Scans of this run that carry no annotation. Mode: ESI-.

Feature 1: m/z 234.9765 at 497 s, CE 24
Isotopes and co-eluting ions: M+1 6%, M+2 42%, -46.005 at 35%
Ion m/z | intensity
---: | ---:
59.0125 | 1000
191.9834 | 47
233.1562 | 45
207.9538 | 42

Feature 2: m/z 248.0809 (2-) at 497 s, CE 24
Ion m/z | intensity
---: | ---:
248.0809 | 1000
128.9698 | 154
347.0662 | 152
211.7705 | 146
82.1740 | 145
129.8304 | 141
66.4990 | 131
52.8891 | 120

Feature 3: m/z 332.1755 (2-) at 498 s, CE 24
Ion m/z | intensity
---: | ---:
332.1753 | 1000
167.6812 | 207
344.2789 | 202
308.5397 | 201
339.2351 | 183
158.3129 | 174
90.0667 | 162
55.5937 | 160
65.5666 | 155
54.5036 | 151
75.6716 | 146
69.9580 | 144

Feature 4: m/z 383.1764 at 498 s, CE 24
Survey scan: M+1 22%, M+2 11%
Ion m/z | intensity
---: | ---:
59.0125 | 1000
323.1553 | 262
92.0725 | 146
84.9436 | 96
166.8146 | 95
92.0772 | 88
93.1180 | 83

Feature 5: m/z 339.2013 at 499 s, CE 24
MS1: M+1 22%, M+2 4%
Ion m/z | intensity
---: | ---:
339.2009 | 1000
92.0740 | 16
183.0123 | 14
61.9868 | 14
53.8938 | 9

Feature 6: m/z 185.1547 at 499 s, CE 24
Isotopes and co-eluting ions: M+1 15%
Ion m/z | intensity
---: | ---:
185.1542 | 1000
115.9195 | 260
100.9327 | 119
116.9274 | 117
92.0737 | 111
61.9872 | 106
59.0124 | 104
141.0913 | 95
143.0836 | 94
59.0229 | 88
64.9526 | 87
50.9678 | 80

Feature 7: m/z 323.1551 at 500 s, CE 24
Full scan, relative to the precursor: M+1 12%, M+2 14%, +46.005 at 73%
Ion m/z | intensity
---: | ---:
323.1533 | 1000
191.0549 | 261
146.0576 | 188
97.9673 | 165
92.0762 | 159

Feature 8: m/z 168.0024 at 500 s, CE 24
Ion m/z | intensity
---: | ---:
83.0239 | 1000
61.9869 | 760
125.0958 | 226
56.0147 | 128

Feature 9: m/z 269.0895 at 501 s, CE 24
Ion m/z | intensity
---: | ---:
59.0125 | 1000
267.2334 | 259
236.8711 | 208
161.1797 | 132

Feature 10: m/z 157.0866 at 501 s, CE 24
Ion m/z | intensity
---: | ---:
115.9197 | 1000
100.9326 | 271
113.9253 | 205
157.0863 | 138
98.9381 | 73
57.9743 | 63
59.0125 | 63
89.0230 | 44
116.9280 | 39
99.9246 | 39
139.0755 | 31
113.0962 | 31

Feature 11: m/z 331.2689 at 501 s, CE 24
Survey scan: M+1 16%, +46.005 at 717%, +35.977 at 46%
Ion m/z | intensity
---: | ---:
331.2685 | 1000
150.0494 | 278
104.9212 | 221

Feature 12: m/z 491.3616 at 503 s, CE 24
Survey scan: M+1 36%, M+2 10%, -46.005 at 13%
Ion m/z | intensity
---: | ---:
92.0720 | 1000
92.0770 | 925
243.9098 | 678
218.9335 | 557

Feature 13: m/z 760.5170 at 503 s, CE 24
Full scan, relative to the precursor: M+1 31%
Ion m/z | intensity
---: | ---:
666.9727 | 1000
467.0103 | 982
273.2286 | 887
90.8740 | 863

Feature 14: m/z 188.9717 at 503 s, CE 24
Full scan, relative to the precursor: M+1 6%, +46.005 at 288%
Ion m/z | intensity
---: | ---:
160.9762 | 1000
159.0143 | 432
59.0125 | 302
188.9717 | 299
61.9872 | 146
156.8945 | 143
67.0209 | 137
51.0628 | 130

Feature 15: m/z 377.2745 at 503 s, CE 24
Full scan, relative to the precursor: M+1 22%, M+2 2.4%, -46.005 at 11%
Ion m/z | intensity
---: | ---:
284.3460 | 1000
66.0672 | 995
260.8107 | 995
106.8515 | 954

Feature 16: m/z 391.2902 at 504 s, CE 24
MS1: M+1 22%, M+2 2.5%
Ion m/z | intensity
---: | ---:
59.0125 | 1000

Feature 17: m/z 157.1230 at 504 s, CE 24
Ion m/z | intensity
---: | ---:
115.9197 | 1000
157.1228 | 526
100.9324 | 286
113.9252 | 197
57.9744 | 78
98.9378 | 69
59.0125 | 64
116.9274 | 63
113.0961 | 51

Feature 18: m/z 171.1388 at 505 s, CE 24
Ion m/z | intensity
---: | ---:
171.1387 | 1000
127.1120 | 242
154.9463 | 218
89.0234 | 174
61.9873 | 161
83.0240 | 128
59.0126 | 114
70.9447 | 114
125.8916 | 113
90.0718 | 112
52.0519 | 89

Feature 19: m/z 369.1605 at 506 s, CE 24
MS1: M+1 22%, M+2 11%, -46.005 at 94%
Ion m/z | intensity
---: | ---:
299.5203 | 1000
59.8292 | 902
120.1636 | 900
94.9948 | 742
83.1550 | 692
58.1141 | 631

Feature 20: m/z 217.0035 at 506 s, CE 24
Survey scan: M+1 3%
Ion m/z | intensity
---: | ---:
59.0125 | 1000
217.0034 | 692
174.9921 | 506
171.8855 | 500
61.9870 | 282
92.0746 | 216
215.0095 | 194
199.8520 | 149
124.8367 | 122
76.9083 | 114
164.8874 | 106
116.1424 | 106
93.0161 | 105
75.9634 | 91

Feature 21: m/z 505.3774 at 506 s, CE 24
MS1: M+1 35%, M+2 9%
Ion m/z | intensity
---: | ---:
59.0126 | 1000
433.8238 | 172
53.0567 | 162
89.8855 | 155
175.9382 | 146
108.0812 | 119

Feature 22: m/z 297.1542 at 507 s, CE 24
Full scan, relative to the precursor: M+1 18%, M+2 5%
Ion m/z | intensity
---: | ---:
297.1538 | 1000
92.0737 | 52
234.2217 | 28
200.8726 | 25
107.8545 | 24
76.8809 | 21
63.0801 | 21

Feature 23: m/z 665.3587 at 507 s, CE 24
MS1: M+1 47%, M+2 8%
Ion m/z | intensity
---: | ---:
665.3538 | 1000
92.0746 | 749
593.7678 | 306
365.0317 | 293
243.1313 | 287
326.9294 | 278
82.0142 | 256
79.8997 | 247
88.9616 | 244

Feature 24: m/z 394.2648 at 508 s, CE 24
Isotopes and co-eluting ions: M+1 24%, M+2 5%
Ion m/z | intensity
---: | ---:
59.0125 | 1000
61.9870 | 270
311.1703 | 197
325.1877 | 93
75.9476 | 75
204.2125 | 72
57.0163 | 60
60.9991 | 60

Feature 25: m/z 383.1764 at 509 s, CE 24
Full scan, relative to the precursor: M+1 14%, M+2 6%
Ion m/z | intensity
---: | ---:
59.0125 | 1000
323.1556 | 266
199.1232 | 93
307.3726 | 87

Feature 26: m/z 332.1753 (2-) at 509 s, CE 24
Ion m/z | intensity
---: | ---:
332.1752 | 1000
115.7609 | 171
142.1144 | 165
113.9404 | 158
162.6413 | 156
159.5139 | 156
222.7359 | 154
96.6387 | 152
203.9344 | 138
61.3713 | 134
52.6607 | 122

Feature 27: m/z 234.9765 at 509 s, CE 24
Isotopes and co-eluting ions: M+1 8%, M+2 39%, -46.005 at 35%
Ion m/z | intensity
---: | ---:
59.0125 | 1000
191.9832 | 55
233.1554 | 50
207.9518 | 43

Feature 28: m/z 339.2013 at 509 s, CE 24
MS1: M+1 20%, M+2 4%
Ion m/z | intensity
---: | ---:
339.2010 | 1000
92.0735 | 37
61.9870 | 16
145.8987 | 12
238.9284 | 12
60.9116 | 10
53.0672 | 10

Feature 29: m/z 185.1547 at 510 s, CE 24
Ion m/z | intensity
---: | ---:
185.1542 | 1000
115.9197 | 177
116.9277 | 141
61.9868 | 125
164.1247 | 90
59.0126 | 90
77.0978 | 88

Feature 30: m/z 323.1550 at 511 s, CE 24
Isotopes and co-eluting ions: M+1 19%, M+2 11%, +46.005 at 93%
Ion m/z | intensity
---: | ---:
323.1546 | 1000
191.0564 | 475
244.8825 | 269
182.8818 | 231
83.8790 | 224

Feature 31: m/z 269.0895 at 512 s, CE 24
Ion m/z | intensity
---: | ---:
59.0126 | 1000
267.2322 | 193
98.8579 | 124
193.9121 | 123

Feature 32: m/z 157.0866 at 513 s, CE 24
Ion m/z | intensity
---: | ---:
115.9197 | 1000
100.9325 | 287
113.9253 | 236
157.0862 | 170
57.9744 | 103
59.0124 | 79
98.9378 | 73
116.9277 | 44
113.0962 | 36

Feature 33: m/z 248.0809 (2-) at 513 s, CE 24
Ion m/z | intensity
---: | ---:
248.0806 | 1000
203.9787 | 165
92.0747 | 156
70.9356 | 148
54.3132 | 121

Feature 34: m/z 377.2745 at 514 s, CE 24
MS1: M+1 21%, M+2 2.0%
Ion m/z | intensity
---: | ---:
92.0748 | 1000
151.2709 | 733
303.5388 | 495
126.4617 | 487
66.5310 | 450
53.6297 | 413
82.9677 | 413

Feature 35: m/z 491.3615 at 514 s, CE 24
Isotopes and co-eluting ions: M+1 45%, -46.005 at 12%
Ion m/z | intensity
---: | ---:
458.0959 | 1000
146.9651 | 888
223.7105 | 813
104.7848 | 685
52.8090 | 627

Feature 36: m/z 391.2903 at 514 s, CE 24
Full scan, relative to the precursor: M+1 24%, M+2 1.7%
Ion m/z | intensity
---: | ---:
59.0125 | 1000

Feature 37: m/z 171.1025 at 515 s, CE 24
Ion m/z | intensity
---: | ---:
171.1023 | 1000
127.1119 | 319
89.0233 | 220
125.8908 | 168
134.8644 | 130
59.0126 | 106
90.0987 | 104
111.8473 | 99
153.0905 | 88
71.0489 | 82

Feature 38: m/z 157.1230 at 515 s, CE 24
Ion m/z | intensity
---: | ---:
115.9197 | 1000
157.1227 | 653
100.9324 | 318
113.9253 | 257
116.9276 | 80
113.0961 | 70
59.0124 | 69
98.9378 | 69
99.9245 | 62
57.9743 | 55
89.0232 | 49

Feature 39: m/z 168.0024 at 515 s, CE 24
Ion m/z | intensity
---: | ---:
83.0238 | 1000
61.9872 | 765
125.0960 | 227
109.0394 | 197
100.8699 | 161
92.0751 | 146
78.9974 | 134
132.8658 | 132
90.9907 | 123

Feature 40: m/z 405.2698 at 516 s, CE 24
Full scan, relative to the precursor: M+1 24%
Ion m/z | intensity
---: | ---:
80.9639 | 1000
405.2689 | 482
92.0761 | 270
387.3029 | 126
97.0415 | 115
314.0766 | 111
168.7989 | 104
52.9518 | 89

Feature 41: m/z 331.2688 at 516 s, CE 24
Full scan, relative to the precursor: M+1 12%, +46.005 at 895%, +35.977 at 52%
Ion m/z | intensity
---: | ---:
331.2685 | 1000
155.1621 | 240
250.9102 | 236
135.1793 | 228
169.0265 | 225
143.0719 | 225
161.8572 | 222
50.9462 | 202

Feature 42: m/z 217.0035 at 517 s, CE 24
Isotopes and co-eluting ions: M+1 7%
Ion m/z | intensity
---: | ---:
59.0126 | 1000
171.8849 | 710
217.0038 | 588
174.9925 | 512
61.9870 | 403
215.0093 | 326
116.9273 | 295
92.0738 | 262
170.8870 | 255
215.0519 | 212
199.8512 | 212
168.8851 | 180
134.9783 | 158
85.0150 | 156
106.9991 | 151

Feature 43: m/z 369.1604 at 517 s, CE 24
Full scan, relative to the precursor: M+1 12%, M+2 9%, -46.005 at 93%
Ion m/z | intensity
---: | ---:
92.0750 | 1000
254.1272 | 403
177.9996 | 398
265.1740 | 390
197.9670 | 382
157.0033 | 375
273.9208 | 374
67.9714 | 364
228.1938 | 347
65.0034 | 332

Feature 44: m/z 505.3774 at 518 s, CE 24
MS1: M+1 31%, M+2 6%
Ion m/z | intensity
---: | ---:
59.0125 | 1000
92.0736 | 415
454.6654 | 152
228.8727 | 150
485.1446 | 141
78.9977 | 119
57.9396 | 116
77.0173 | 110

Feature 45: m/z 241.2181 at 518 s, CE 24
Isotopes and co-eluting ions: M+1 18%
Ion m/z | intensity
---: | ---:
241.2177 | 1000
61.9869 | 81
239.2009 | 37
177.0707 | 32
97.0156 | 31
92.0727 | 31
59.0124 | 30
236.1745 | 28
199.9712 | 25

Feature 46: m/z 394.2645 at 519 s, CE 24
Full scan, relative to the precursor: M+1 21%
Ion m/z | intensity
---: | ---:
59.0126 | 1000
61.9871 | 346
325.1847 | 160
311.1707 | 95
295.0393 | 83

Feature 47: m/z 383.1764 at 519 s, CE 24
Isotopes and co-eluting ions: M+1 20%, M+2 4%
Ion m/z | intensity
---: | ---:
59.0125 | 1000
323.1540 | 208
249.2532 | 133
283.8342 | 127
71.0453 | 113
70.0462 | 109
139.1612 | 107
80.0747 | 104
69.0981 | 103
67.0381 | 103

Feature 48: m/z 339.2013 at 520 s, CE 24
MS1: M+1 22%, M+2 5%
Ion m/z | intensity
---: | ---:
339.2010 | 1000
50.9059 | 10
51.9497 | 9
60.9458 | 9

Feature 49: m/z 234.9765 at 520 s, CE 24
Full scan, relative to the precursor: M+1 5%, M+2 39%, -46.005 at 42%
Ion m/z | intensity
---: | ---:
59.0125 | 1000
191.9839 | 63
207.9525 | 53
234.9754 | 49
233.1544 | 47
61.9869 | 45
160.8911 | 36

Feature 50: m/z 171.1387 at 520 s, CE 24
Ion m/z | intensity
---: | ---:
171.1384 | 1000
127.1119 | 266
125.8917 | 254
154.9467 | 220
89.0233 | 160
153.0922 | 117
168.9886 | 95
59.0127 | 93
91.1158 | 93
134.8646 | 91
57.0328 | 80

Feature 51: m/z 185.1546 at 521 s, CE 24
Ion m/z | intensity
---: | ---:
185.1546 | 1000
115.9196 | 311
116.9270 | 148
92.0727 | 121
159.0146 | 120
141.1275 | 120
59.0122 | 119
63.9084 | 102
61.9057 | 100

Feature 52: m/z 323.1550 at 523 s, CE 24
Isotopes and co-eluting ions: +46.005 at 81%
Ion m/z | intensity
---: | ---:
323.1566 | 1000
232.1306 | 352
191.0572 | 341
166.1089 | 320
61.9869 | 315
67.0830 | 300
66.9023 | 275

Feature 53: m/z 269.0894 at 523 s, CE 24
Ion m/z | intensity
---: | ---:
267.2339 | 1000
59.0125 | 423
237.8728 | 81
225.2201 | 73
171.1516 | 65
104.8491 | 59

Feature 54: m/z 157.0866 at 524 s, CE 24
Ion m/z | intensity
---: | ---:
115.9197 | 1000
100.9326 | 351
113.9253 | 252
157.0869 | 165
98.9379 | 110
57.9743 | 81
59.0124 | 62
116.9275 | 48
113.0961 | 48
92.0723 | 36
99.9247 | 34

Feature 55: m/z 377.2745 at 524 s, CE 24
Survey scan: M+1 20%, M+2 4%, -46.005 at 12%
Ion m/z | intensity
---: | ---:
92.0747 | 1000
330.8178 | 849
127.4983 | 833
128.4858 | 800
236.3794 | 788
50.4724 | 687
57.3229 | 687
52.4265 | 662
63.5499 | 653

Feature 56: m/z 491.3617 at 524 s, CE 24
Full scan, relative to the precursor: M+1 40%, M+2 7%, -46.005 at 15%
Ion m/z | intensity
---: | ---:
71.8872 | 1000
194.2457 | 985
448.4851 | 977
174.1277 | 891

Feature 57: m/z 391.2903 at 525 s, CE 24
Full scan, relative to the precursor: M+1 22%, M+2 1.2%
Ion m/z | intensity
---: | ---:
59.0125 | 1000

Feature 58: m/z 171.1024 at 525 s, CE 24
Ion m/z | intensity
---: | ---:
171.1024 | 1000
127.1121 | 345
89.0231 | 178
83.0241 | 156
61.9871 | 151
125.8922 | 146
154.9489 | 130
92.0712 | 113
168.9903 | 111

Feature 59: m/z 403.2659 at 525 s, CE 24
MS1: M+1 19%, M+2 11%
Ion m/z | intensity
---: | ---:
403.2654 | 1000
343.7659 | 147
364.0244 | 130
114.0444 | 115
151.0816 | 105
61.9870 | 104

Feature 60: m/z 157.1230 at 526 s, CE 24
Ion m/z | intensity
---: | ---:
115.9197 | 1000
157.1227 | 581
100.9324 | 330
113.9252 | 281
59.0125 | 87
57.9743 | 65
98.9379 | 56
113.0963 | 46
89.0232 | 45
116.9277 | 42

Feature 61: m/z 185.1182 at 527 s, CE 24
Ion m/z | intensity
---: | ---:
185.1180 | 1000
115.9198 | 424
116.9276 | 259
59.0125 | 195
182.9226 | 183
77.0061 | 160
136.9566 | 155
90.0417 | 150
60.9963 | 139

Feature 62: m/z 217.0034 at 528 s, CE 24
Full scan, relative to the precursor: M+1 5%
Ion m/z | intensity
---: | ---:
59.0126 | 1000
171.8846 | 787
174.9921 | 587
217.0025 | 483
215.0103 | 476
61.9870 | 465
199.8512 | 198
92.0744 | 187
116.9274 | 176
170.8871 | 152
116.0814 | 151
54.9914 | 126
153.8460 | 125
50.9953 | 119

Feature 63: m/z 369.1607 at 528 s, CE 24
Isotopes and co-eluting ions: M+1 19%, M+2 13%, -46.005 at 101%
Ion m/z | intensity
---: | ---:
157.9027 | 1000
252.7216 | 907
84.6537 | 727
90.9074 | 681

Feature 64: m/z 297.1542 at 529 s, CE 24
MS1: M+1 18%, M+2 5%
Ion m/z | intensity
---: | ---:
297.1539 | 1000
150.0859 | 27

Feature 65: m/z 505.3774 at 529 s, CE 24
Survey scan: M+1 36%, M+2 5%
Ion m/z | intensity
---: | ---:
59.0125 | 1000
92.0741 | 429
249.9273 | 169
180.9384 | 155
143.8888 | 148
215.9411 | 143
309.7625 | 134
58.9275 | 123

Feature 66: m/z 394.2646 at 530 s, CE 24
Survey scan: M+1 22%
Ion m/z | intensity
---: | ---:
59.0126 | 1000
61.9869 | 258
311.1685 | 121
92.0757 | 92
222.1704 | 65
60.0158 | 65
307.8064 | 64
67.0892 | 63

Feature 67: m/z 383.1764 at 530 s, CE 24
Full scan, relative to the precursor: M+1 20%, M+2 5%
Ion m/z | intensity
---: | ---:
59.0126 | 1000
323.1529 | 263
192.9533 | 133
290.8911 | 131
230.7993 | 122
153.8925 | 121
175.7822 | 113
64.9163 | 94

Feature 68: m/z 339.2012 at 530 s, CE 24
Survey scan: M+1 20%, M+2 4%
Ion m/z | intensity
---: | ---:
339.2010 | 1000
183.0126 | 15
221.1061 | 12
163.1124 | 12

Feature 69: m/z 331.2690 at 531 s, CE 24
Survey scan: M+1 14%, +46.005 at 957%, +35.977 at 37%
Ion m/z | intensity
---: | ---:
331.2689 | 1000
143.8721 | 169
63.0408 | 161
68.0021 | 145

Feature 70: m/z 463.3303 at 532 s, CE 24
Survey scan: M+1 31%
Ion m/z | intensity
---: | ---:
59.0125 | 1000
61.9871 | 858
92.0750 | 332
450.1747 | 172
367.9490 | 163
77.0058 | 153

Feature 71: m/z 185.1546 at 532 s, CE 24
Ion m/z | intensity
---: | ---:
185.1544 | 1000
115.9196 | 504
116.9273 | 186
59.0124 | 138
141.0918 | 99
127.0600 | 96
61.9869 | 95

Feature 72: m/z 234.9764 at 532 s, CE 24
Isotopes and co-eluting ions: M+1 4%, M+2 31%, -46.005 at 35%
Ion m/z | intensity
---: | ---:
59.0125 | 1000
207.9524 | 48
191.9843 | 35
92.0749 | 33

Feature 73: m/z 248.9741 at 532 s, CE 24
Ion m/z | intensity
---: | ---:
248.9738 | 1000
219.9467 | 147
139.9278 | 139
206.1086 | 124

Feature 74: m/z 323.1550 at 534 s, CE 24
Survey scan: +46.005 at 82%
Ion m/z | intensity
---: | ---:
323.1567 | 1000
191.0578 | 666
297.8723 | 508
259.9939 | 462

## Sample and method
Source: Homo sapiens
Acquired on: Thermo Q Exactive Orbitrap
Strain: THP1
Material: cultured cells
Genotype: IFITM3 overexpression
Run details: chromatography: Reversed phase; ACQUITY UPLC HSS T3 (150 x 2.1mm,1.8um); group: THP1 Oe-IFITM3
Project: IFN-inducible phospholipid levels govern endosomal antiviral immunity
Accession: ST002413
